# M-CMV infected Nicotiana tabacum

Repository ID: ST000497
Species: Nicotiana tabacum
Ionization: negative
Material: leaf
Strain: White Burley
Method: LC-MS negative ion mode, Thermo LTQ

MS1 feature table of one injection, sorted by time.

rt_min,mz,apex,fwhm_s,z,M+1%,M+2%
5.06,800.8,5.3e2,2,-,-,-
5.06,424.4,2.5e3,4,-,-,-
5.06,430.4,1.1e3,12,-,-,-
5.06,758.5,9.9e2,10,-,-,-
5.06,247.2,8.3e2,5,-,-,-
5.06,778.9,7.8e2,5,-,-,-
5.06,426.3,7.6e2,3,-,-,-
5.06,259.1,7.4e2,3,-,-,-
5.06,683.0,7.4e2,5,-,-,-
5.06,552.2,6.9e2,8,-,-,-
5.06,632.6,6.7e2,5,-,-,-
5.06,404.8,6.4e2,6,-,-,-
5.06,534.4,5.1e2,3,-,-,-
5.07,447.3,4.5e3,3,-,-,-
5.07,419.3,2.4e3,3,1,38,-
5.07,254.5,2.1e3,13,-,-,-
5.07,409.0,1.9e3,3,-,-,-
5.07,411.3,1.6e3,2,-,-,-
5.07,628.5,8.7e2,5,-,-,-
5.07,592.4,7.1e2,4,-,-,-
5.07,717.5,6.7e2,4,-,-,-
5.07,818.1,5.8e2,3,-,-,-
5.07,656.8,5.8e2,3,-,-,-
5.08,699.1,3.3e3,2,-,-,-
5.08,581.1,2.4e3,3,-,-,-
5.08,567.3,2.0e3,3,-,-,-
5.08,548.7,1.2e3,4,-,-,-
5.08,546.4,1.1e3,8,-,-,-
5.08,467.4,1.0e3,11,-,-,-
5.08,701.4,9.4e2,5,-,-,-
5.08,517.5,8.8e2,11,-,-,-
5.08,767.4,7.9e2,2,-,-,-
5.08,374.2,7.6e2,7,-,-,-
5.08,757.5,6.4e2,7,-,-,-
5.08,612.6,6.3e2,5,-,-,-
5.08,841.6,6.0e2,3,-,-,-
5.08,108.1,5.8e2,8,-,-,-
5.09,593.1,2.5e3,4,-,-,-
5.09,602.7,1.7e3,4,-,-,-
5.09,481.4,1.7e3,7,-,-,-
5.09,588.6,1.4e3,3,1,60,-
5.09,468.8,9.8e2,4,-,-,-
5.09,266.5,8.9e2,9,-,-,-
5.09,615.3,6.4e2,2,-,-,-
5.09,452.5,5.9e2,8,-,-,-
5.09,831.5,5.0e2,5,-,-,-
5.10,335.3,2.0e3,3,-,-,-
5.10,340.4,1.3e3,16,-,-,-
5.10,475.3,1.3e3,5,-,-,-
5.10,336.4,1.1e3,3,-,-,-
5.10,566.6,9.6e2,5,-,-,-
5.10,408.4,9.5e2,6,-,-,-
5.10,642.9,8.9e2,4,-,-,-
5.10,719.1,6.3e2,4,-,-,-
5.10,498.7,6.0e2,4,-,-,-
5.10,285.3,3.3e3,3,-,-,-
5.10,469.4,2.5e3,3,1,34,-
5.10,579.3,2.3e3,2,1,60,-
5.10,545.4,2.0e3,6,-,-,-
5.10,791.5,2.0e3,4,-,-,-
5.10,873.9,8.7e2,5,-,-,-
5.10,548.5,8.2e2,3,-,-,-
5.10,460.4,6.5e2,10,-,-,-
5.10,539.4,6.2e2,10,-,-,-
5.11,327.3,3.5e3,10,-,-,-
5.11,645.5,3.1e3,8,-,-,-
5.11,321.3,2.9e3,2,-,-,-
5.11,739.4,1.3e3,4,-,-,-
5.11,160.2,1.1e3,12,-,-,-
5.11,547.4,9.4e2,17,-,-,-
5.11,862.7,5.3e2,4,-,-,-
5.12,229.0,3.5e3,20,1,20,-
5.12,322.3,3.1e3,2,-,-,-
5.12,583.4,2.0e3,2,-,-,-
5.12,471.4,8.8e2,17,-,-,-
5.12,605.3,7.3e2,4,-,-,-
5.12,535.4,6.7e2,15,-,-,-
5.12,687.5,6.4e2,9,-,-,-
5.12,703.5,5.1e2,3,-,-,-
5.13,206.3,2.1e3,2,-,-,-
5.13,501.3,1.7e3,5,-,-,-
5.13,358.3,1.3e3,4,-,-,-
5.13,792.5,1.2e3,3,-,-,-
5.13,498.3,1.1e3,2,-,-,-
5.13,421.4,1.0e3,3,-,-,-
5.13,625.4,1.0e3,5,1,62,-
5.13,568.9,8.8e2,2,-,-,-
5.13,818.5,7.0e2,3,-,-,-
5.13,514.5,6.9e2,6,-,-,-
5.13,668.5,6.3e2,5,-,-,-
5.13,511.5,5.7e2,6,-,-,-
5.13,655.3,2.8e3,2,1,38,-
5.13,698.4,2.4e3,3,-,-,-
5.13,721.2,1.8e3,3,-,-,-
5.13,497.3,1.6e3,3,-,-,-
5.13,463.4,1.3e3,9,-,-,-
5.13,120.1,1.1e3,16,-,-,-
5.13,354.4,9.4e2,14,-,-,-
5.13,805.3,7.2e2,3,-,-,-
5.13,601.2,6.8e2,5,-,-,-
5.14,621.2,3.5e3,2,-,-,-
5.14,619.1,2.2e3,3,-,-,-
5.14,389.4,9.7e2,4,-,-,-
5.14,519.4,9.3e2,10,-,-,-
5.14,222.2,9.3e2,8,-,-,-
5.14,462.5,8.6e2,13,-,-,-
5.14,641.3,6.7e2,4,-,-,-
5.15,288.3,3.4e3,2,1,29,-
5.15,342.4,2.3e3,2,-,-,-
5.15,624.6,1.7e3,5,-,-,-
5.15,457.4,9.2e2,13,-,-,-
5.15,472.6,9.0e2,4,-,-,-
5.15,466.6,5.3e2,3,-,-,-
5.16,249.3,4.4e3,2,-,-,-
5.16,443.3,1.6e3,6,-,-,-
5.16,444.3,1.2e3,6,-,-,-
5.16,478.5,1.2e3,2,-,-,-
5.16,378.4,1.1e3,6,-,-,-
5.16,615.4,9.3e2,6,-,-,-
5.16,628.4,8.1e2,6,-,-,-
5.16,735.4,7.0e2,3,-,-,-
5.16,560.4,5.6e2,3,-,-,-
5.17,669.6,1.0e3,13,-,-,-
5.17,556.4,7.1e2,6,-,-,-
5.18,381.4,3.0e3,5,-,-,-
5.18,211.2,1.4e3,12,-,-,-
5.18,85.1,1.2e3,55,-,-,-
5.18,493.4,8.7e2,6,-,-,-
5.18,426.5,7.2e2,6,-,-,-
5.18,686.8,6.7e2,6,-,-,-
5.18,140.2,5.3e2,5,-,-,-
5.18,183.2,4.8e3,134,-,-,-
5.18,372.7,2.6e3,5,-,-,-
5.18,268.4,2.2e3,3,-,-,-
5.18,544.5,6.7e2,10,-,-,-
5.19,264.4,4.0e3,2,-,-,-
5.19,613.4,3.0e3,4,-,-,-
5.19,351.3,2.5e3,5,-,-,-
5.19,485.4,2.3e3,10,-,-,-
5.19,282.6,2.0e3,6,-,-,-
5.19,128.1,1.6e3,166,-,-,-
5.19,681.5,1.5e3,4,-,-,-
5.19,487.4,1.4e3,8,-,-,-
5.19,689.5,1.2e3,4,1,61,-
5.19,266.4,1.1e3,4,-,-,-
5.19,364.5,8.6e2,9,-,-,-
5.20,290.3,3.4e3,3,-,-,-
5.20,671.5,2.3e3,2,1,38,-
5.20,114.1,1.7e3,235,-,-,-
5.20,393.2,1.3e3,7,-,-,-
5.20,388.6,1.1e3,5,-,-,-
5.20,665.2,8.0e2,6,-,-,-
5.20,496.4,7.4e2,7,-,-,-
5.20,939.6,7.1e2,5,-,-,-
5.20,495.4,7.1e2,22,-,-,-
5.20,943.5,5.9e2,4,-,-,-
5.21,412.5,4.2e3,2,-,-,-
5.21,696.9,3.4e3,2,-,-,-
5.21,727.5,3.3e3,2,1,36,-
5.21,455.4,3.1e3,3,-,-,-
5.21,695.5,2.9e3,4,-,-,-
5.21,467.5,2.5e3,2,1,47,-
5.21,489.4,2.0e3,2,-,-,-
5.21,581.4,1.7e3,2,-,-,-
5.21,922.8,1.5e3,3,-,-,-
5.21,474.5,1.3e3,7,-,-,-
5.21,461.4,1.1e3,18,-,-,-
5.21,398.4,1.1e3,5,-,-,-
5.21,771.4,1.1e3,7,-,-,-
5.21,957.3,1.0e3,7,-,-,-
5.21,574.8,9.5e2,2,-,-,-
5.21,407.3,9.3e2,9,-,-,-
5.21,500.6,9.2e2,2,-,-,-
5.21,565.3,7.4e2,9,-,-,-
5.21,510.3,7.3e2,5,-,-,-
5.21,448.5,7.2e2,6,-,-,-
5.21,964.9,6.9e2,4,-,-,-
5.21,302.6,6.8e2,3,-,-,-
5.21,764.5,6.3e2,4,-,-,-
5.21,508.7,6.1e2,2,-,-,-
5.21,823.7,5.0e2,3,-,-,-
5.22,193.2,4.0e3,2,-,-,-
5.22,579.2,3.2e3,3,1,36,-
5.22,369.4,2.8e3,3,-,-,-
5.22,395.3,2.8e3,3,-,-,-
5.22,649.3,2.5e3,3,-,-,-
5.22,160.4,2.0e3,9,-,-,-
5.22,402.3,1.6e3,8,-,-,-
5.22,511.5,1.4e3,8,-,-,-
5.22,464.6,1.2e3,5,-,-,-
5.22,549.3,1.0e3,4,-,-,-
5.22,861.3,9.4e2,12,-,-,-
5.22,761.5,9.2e2,4,-,-,-
5.22,808.7,8.3e2,8,-,-,-
5.22,709.5,4.0e3,4,-,-,-
5.22,451.4,2.4e3,2,-,-,-
5.22,320.4,2.1e3,4,-,-,-
5.22,221.3,2.0e3,3,-,-,-
5.22,354.6,1.8e3,7,-,-,-
5.22,352.6,1.1e3,7,-,-,-
